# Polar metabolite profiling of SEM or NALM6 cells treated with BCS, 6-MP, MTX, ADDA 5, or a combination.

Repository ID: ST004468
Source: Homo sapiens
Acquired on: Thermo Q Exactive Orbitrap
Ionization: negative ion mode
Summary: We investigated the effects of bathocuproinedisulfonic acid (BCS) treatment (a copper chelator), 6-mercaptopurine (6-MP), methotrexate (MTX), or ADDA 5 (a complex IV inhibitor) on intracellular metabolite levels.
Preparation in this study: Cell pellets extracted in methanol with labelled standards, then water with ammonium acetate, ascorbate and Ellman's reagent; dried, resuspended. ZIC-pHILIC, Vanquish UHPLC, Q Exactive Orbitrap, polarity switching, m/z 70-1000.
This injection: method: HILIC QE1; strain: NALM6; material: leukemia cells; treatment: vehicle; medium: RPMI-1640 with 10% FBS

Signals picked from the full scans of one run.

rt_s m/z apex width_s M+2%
197 78.906 1.2e6 8 -
197 367.007 1.1e6 9 -
197 244.008 1.1e6 8 -
197 148.994 9.9e5 6 -
197 136.994 9.5e5 6 -
198 366.970 2.5e6 5 -
198 277.962 1.1e6 8 -
199 520.964 2.1e6 4 -
203 625.950 7.6e6 2 -
203 458.910 4.9e6 3 -
203 274.985 4.5e6 7 -
203 154.015 1.3e6 6 -
203 256.066 1.2e6 6 -
205 243.990 3.5e6 4 -
207 394.987 9.2e6 5 -
207 136.004 7.7e6 11 -
207 458.910 6.0e6 4 -
207 277.995 5.8e6 4 -
207 274.979 5.8e6 4 -
207 382.948 5.0e6 8 -
207 154.981 4.6e6 10 -
207 520.964 4.5e6 6 -
207 289.954 4.3e6 4 -
207 290.980 3.9e6 4 -
207 366.970 3.8e6 6 -
207 261.966 3.6e6 5 -
207 277.944 3.5e6 5 -
207 234.970 3.5e6 4 -
207 278.984 3.5e6 5 -
207 291.957 3.3e6 5 -
207 258.008 3.3e6 5 -
207 153.007 3.2e6 14 -
207 335.017 3.0e6 6 -
207 226.010 3.0e6 5 -
207 322.980 2.8e6 5 -
207 154.996 2.7e6 8 -
207 367.972 2.4e6 6 -
207 275.014 2.0e6 4 -
207 395.015 1.9e6 5 -
207 378.988 1.8e6 6 -
207 277.962 1.7e6 8 -
207 178.992 1.4e6 6 -
207 230.995 1.4e6 6 -
207 274.001 1.4e6 8 -
207 244.008 6.9e5 8 -
208 258.091 3.1e6 16 -
208 82.996 9.4e6 11 -
208 153.067 5.5e6 11 -
208 197.977 3.5e6 11 -
208 113.960 2.1e6 8 -
208 98.991 2.0e6 10 -
208 139.981 1.6e6 10 -
208 135.056 1.5e6 10 -
210 114.968 6.8e6 13 -
210 170.958 6.6e6 13 -
210 135.986 5.5e6 14 -
210 175.010 5.0e6 13 -
210 177.979 3.6e6 13 -
210 225.997 3.4e6 4 -
210 247.978 3.0e6 5 -
210 208.974 2.9e6 13 -
210 257.956 2.9e6 3 -
210 201.021 2.6e6 8 -
210 214.995 2.3e6 6 -
210 229.016 2.1e6 8 -
210 111.986 1.9e6 11 -
210 246.970 1.7e6 6 -
210 242.005 1.6e6 8 -
210 310.978 1.5e6 8 -
210 243.985 1.3e6 2 -
210 302.967 1.2e6 6 -
210 237.977 9.8e5 7 -
211 170.010 5.0e6 19 -
211 307.004 3.8e6 8 -
211 167.994 3.7e6 13 -
211 259.966 2.7e6 5 -
211 111.009 2.2e6 11 -
211 258.096 1.6e6 10 -
212 492.933 3.0e6 8 -
213 101.025 2.2e6 8 -
213 178.051 1.1e6 6 -
214 230.982 8.7e6 7 -
214 305.971 6.5e6 4 -
214 275.973 5.7e6 8 -
214 234.970 5.1e6 4 -
214 228.997 4.4e6 7 -
214 260.969 3.5e6 4 -
214 236.969 3.4e6 6 -
214 139.985 3.3e6 6 -
214 352.981 2.5e6 5 -
214 335.017 2.4e6 8 -
214 259.964 2.3e6 5 -
214 394.924 2.2e6 8 -
214 261.959 1.7e6 12 -
214 198.986 1.5e6 6 -
214 230.995 1.4e6 4 -
214 305.979 1.1e6 6 -
218 261.966 2.6e6 14 -
218 380.986 9.0e5 3 -
219 82.996 7.2e6 10 -
219 395.000 7.0e6 4 -
219 228.979 6.5e6 4 -
219 155.976 6.4e6 37 -
219 228.997 6.2e6 3 -
219 257.960 6.0e6 4 -
219 306.967 4.5e6 5 -
219 258.008 4.3e6 4 -
219 198.002 4.0e6 11 -
219 794.936 3.9e6 8 -
219 236.969 3.2e6 5 -
219 353.975 2.6e6 11 -
219 256.975 2.6e6 5 -
219 94.996 2.5e6 17 -
219 241.974 2.3e6 5 -
219 307.009 2.3e6 10 -
219 95.014 1.9e6 6 -
219 291.957 1.8e6 5 -
219 99.009 1.7e6 10 -
219 263.972 1.4e6 5 -
219 302.015 1.1e6 6 -
219 383.967 5.0e5 6 -
221 136.004 4.7e6 10 -
221 220.974 2.3e6 12 -
221 310.977 2.1e6 11 -
221 98.991 2.0e6 10 -
222 233.977 2.5e6 12 -
222 139.981 1.5e6 8 -
224 625.950 6.7e6 4 21
224 244.008 1.7e6 9 -
224 151.981 9.2e6 22 -
224 199.983 9.0e6 25 -
224 257.964 8.0e6 10 -
224 301.011 7.7e6 6 -
224 338.958 7.6e6 5 20
224 185.969 7.3e6 11 -
224 258.004 4.9e6 19 -
224 321.985 3.9e6 5 -
224 398.957 3.5e6 11 -
224 154.996 3.0e6 24 -
224 229.016 2.7e6 17 -
224 247.978 2.3e6 10 -
224 111.986 2.3e6 10 -
224 335.017 2.2e6 6 -
224 642.948 2.1e6 6 -
224 319.970 1.9e6 6 -
224 416.947 1.8e6 8 -
224 263.972 1.8e6 6 -
224 257.932 1.7e6 8 -
224 291.957 1.6e6 7 -
224 275.014 1.6e6 5 -
224 277.944 1.4e6 5 -
225 261.668 2.2e6 5 -
225 261.660 1.6e6 6 -
226 277.975 8.7e6 6 -
226 261.974 7.9e6 4 -
226 274.980 7.5e6 8 -
226 171.015 7.1e6 22 -
226 112.987 7.1e6 14 -
226 162.002 6.8e6 13 -
226 189.992 6.7e6 10 -
226 181.992 6.2e6 17 -
226 214.987 5.2e6 6 -
226 234.970 4.9e6 8 -
226 134.007 3.7e6 10 -
226 212.018 3.6e6 10 -
226 126.986 3.4e6 37 -
226 306.971 3.1e6 8 -
226 120.999 3.1e6 10 -
226 200.013 3.0e6 13 -
226 812.921 2.6e6 6 -
226 205.974 2.1e6 10 -
226 261.958 1.3e6 5 -
227 304.978 7.6e6 7 -
227 275.973 6.0e6 8 -
227 260.969 4.0e6 9 -
227 232.993 3.1e6 7 -
227 138.002 5.1e6 6 -
227 257.955 4.2e6 16 -
227 208.974 4.1e6 10 -
227 207.983 3.7e6 24 -
227 123.986 2.7e6 10 -
227 258.012 2.6e6 5 -
229 128.035 2.6e6 19 -
229 243.991 1.9e6 13 -
229 258.028 1.6e6 11 -
230 625.949 4.7e6 5 -
230 396.971 8.8e6 6 -
230 255.233 1.0e6 5 -
232 277.995 8.2e6 3 -
232 278.984 6.0e6 5 -
232 307.004 5.3e6 11 -
232 87.997 4.8e6 6 -
232 307.000 3.8e6 11 -
232 154.981 3.7e6 11 -
232 154.003 3.2e6 8 -
232 394.915 2.8e6 13 -
232 228.008 2.3e6 4 -
232 237.977 1.7e6 8 -
232 275.014 1.7e6 6 -
232 129.031 1.6e6 10 -
232 261.966 1.5e6 4 -
232 322.980 1.3e6 8 -
232 492.933 1.3e6 7 -
232 310.987 1.0e6 8 -
234 134.047 2.3e6 13 -
234 232.986 2.2e6 19 -
235 257.964 7.7e6 10 -
235 229.959 6.0e6 11 -
235 78.906 3.1e6 8 -
235 241.974 1.8e6 16 -
237 135.986 7.1e6 8 -
237 228.979 6.1e6 10 -
237 189.992 5.8e6 8 -
237 177.979 5.6e6 10 -
237 138.002 4.7e6 8 -
237 234.970 4.1e6 10 -
237 197.481 3.0e6 8 -
237 197.977 2.9e6 6 -
237 98.991 1.6e6 10 -
237 230.005 1.4e6 6 -
237 138.969 1.4e6 6 -
237 291.957 1.3e6 7 -
238 277.975 6.2e6 10 -
238 226.010 2.9e6 10 -
238 215.995 8.6e6 8 -
238 175.010 8.4e6 8 -
238 201.002 8.3e6 22 -
238 395.000 7.6e6 6 -
238 228.997 5.9e6 10 -
238 214.987 5.1e6 6 -
238 98.743 5.0e6 22 -
238 236.969 4.8e6 9 -
238 225.997 4.4e6 10 -
238 164.989 4.0e6 30 -
238 208.974 3.7e6 8 -
238 812.920 3.3e6 8 -
238 168.046 3.1e6 8 -
238 247.978 3.1e6 9 -
238 277.990 3.1e6 11 -
238 200.013 3.1e6 8 -
238 641.945 3.0e6 5 -
238 124.987 2.8e6 8 -
238 184.023 2.5e6 8 -
238 173.026 2.3e6 5 -
238 177.002 1.9e6 6 -
238 179.971 1.7e6 6 -
238 167.005 1.7e6 8 -
238 302.015 1.6e6 6 -
238 364.992 1.4e6 10 -
240 256.975 3.2e6 10 -
240 228.008 2.2e6 4 -
240 242.005 1.1e6 7 -
240 278.999 1.0e6 10 -
245 398.968 4.6e6 5 -
245 236.969 4.5e6 7 -
245 259.963 2.3e6 8 -
246 201.992 9.0e6 19 -
246 275.973 7.1e6 5 -
246 189.992 6.3e6 8 -
246 154.963 6.2e6 10 -
246 184.961 5.3e6 6 -
246 177.979 4.6e6 8 -
246 123.009 3.5e6 10 -
246 164.989 3.4e6 8 -
246 261.990 2.7e6 4 -
246 138.002 2.6e6 8 -
246 91.727 2.3e6 17 -
246 126.986 2.1e6 8 -
246 241.975 1.7e6 7 -
248 106.996 8.7e6 10 -
248 185.969 6.4e6 8 -
248 171.988 6.1e6 8 -
248 212.984 5.9e6 10 -
248 261.996 5.9e6 8 -
248 87.997 5.8e6 8 -
248 229.959 5.2e6 6 -
248 162.002 4.9e6 8 -
248 155.976 4.5e6 8 -
248 98.743 4.4e6 8 -
248 164.018 4.3e6 8 -
248 87.995 3.9e6 8 -
248 262.989 3.6e6 8 -
248 812.921 3.3e6 8 -
248 257.873 3.3e6 5 -
248 428.932 3.0e6 3 -
248 307.000 2.8e6 8 -
248 394.758 2.7e6 5 -
248 395.008 2.6e6 6 -
248 410.961 2.6e6 10 -
248 88.107 2.5e6 6 -
248 292.965 2.1e6 6 -
248 88.105 1.9e6 8 -
248 78.906 1.7e6 8 -
248 303.007 1.5e6 4 -
249 625.950 8.8e6 4 -
249 277.996 8.3e6 5 -
249 395.000 7.2e6 6 -
249 213.982 6.8e6 10 -
249 398.956 5.5e6 5 -
249 321.985 5.5e6 4 -
249 278.983 4.6e6 5 -
249 394.923 3.6e6 4 -
249 123.986 2.8e6 8 -
249 395.175 2.7e6 10 -
249 247.978 2.6e6 14 -
249 237.977 2.1e6 7 -
249 310.977 1.2e6 13 -
253 257.869 3.1e6 7 -
253 345.002 2.0e6 3 -
256 277.975 7.8e6 8 -
256 301.011 6.8e6 7 -
256 261.974 6.3e6 6 -
256 260.969 5.1e6 18 -
256 234.970 5.0e6 10 -
256 228.997 4.2e6 10 -
256 225.997 3.3e6 6 -
256 128.035 2.6e6 30 -
256 258.998 2.5e6 4 -
256 226.009 2.5e6 5 -
256 263.972 2.1e6 5 -
256 259.963 2.0e6 10 -
256 335.017 1.9e6 8 -
256 286.972 1.4e6 4 -
256 394.886 1.1e6 6 -
257 257.964 9.2e6 10 -
257 151.981 6.5e6 21 -
257 212.984 5.7e6 8 -
257 228.979 5.7e6 17 -
257 207.983 3.9e6 8 -
257 134.007 3.5e6 11 -
257 258.012 3.1e6 5 -
257 278.984 2.8e6 8 -
257 220.974 2.4e6 8 -
257 257.940 1.7e6 7 -
257 178.987 1.7e6 8 -
257 183.971 1.6e6 10 -
257 214.995 1.5e6 8 -
257 241.974 1.4e6 7 -
257 154.981 1.4e6 11 -
258 625.950 9.4e6 8 -
258 395.181 1.0e6 5 -
259 106.996 8.3e6 10 -
259 257.956 4.3e6 13 -
259 256.974 3.6e6 13 -
259 124.987 3.0e6 8 -
259 218.990 2.5e6 10 -
259 243.985 2.4e6 9 -
259 154.994 1.8e6 8 -
259 217.982 1.8e6 6 -
259 198.986 1.7e6 8 -
259 395.170 1.6e6 3 -
259 216.998 1.6e6 6 -
259 274.001 1.6e6 6 -
259 233.987 1.5e6 5 -
259 246.970 1.5e6 10 -
259 205.982 1.5e6 6 -
259 218.975 1.4e6 6 -
261 153.992 4.8e6 8 -
262 171.988 8.7e6 10 -
262 87.997 6.7e6 10 -
262 641.945 6.3e6 3 -
262 382.965 5.1e6 8 -
262 154.997 4.7e6 8 -
262 87.995 4.3e6 10 -
262 164.018 3.2e6 8 -
262 395.995 3.1e6 4 -
262 410.960 2.9e6 6 -
262 88.105 2.8e6 8 -
262 626.953 2.8e6 5 -
262 156.001 2.4e6 8 -
262 88.107 2.0e6 5 -
262 153.989 1.9e6 8 -
262 244.008 1.8e6 3 -
262 259.965 1.8e6 6 -
262 257.935 1.7e6 5 -
262 123.009 1.7e6 5 -
262 126.968 1.5e6 6 -
262 259.959 1.5e6 3 -
262 202.005 1.3e6 6 -
262 258.016 1.3e6 5 -
262 111.990 1.3e6 8 -
265 105.020 1.7e6 11 -
265 322.980 6.4e5 5 -
267 232.986 1.4e6 3 -
267 260.003 1.1e6 3 -
267 261.990 1.1e6 3 -
267 366.971 9.9e5 23 -
267 305.979 7.6e5 5 -
268 230.982 9.5e6 13 -
270 308.991 9.1e6 5 -
270 394.931 8.4e6 6 -
270 625.949 7.3e6 5 -
270 277.996 6.3e6 5 -
270 398.957 5.7e6 5 -
270 641.946 5.6e6 5 -
270 307.004 5.4e6 6 -
270 261.996 5.1e6 5 -
270 247.978 2.9e6 5 -
270 91.727 2.8e6 18 -
270 302.014 2.6e6 6 -
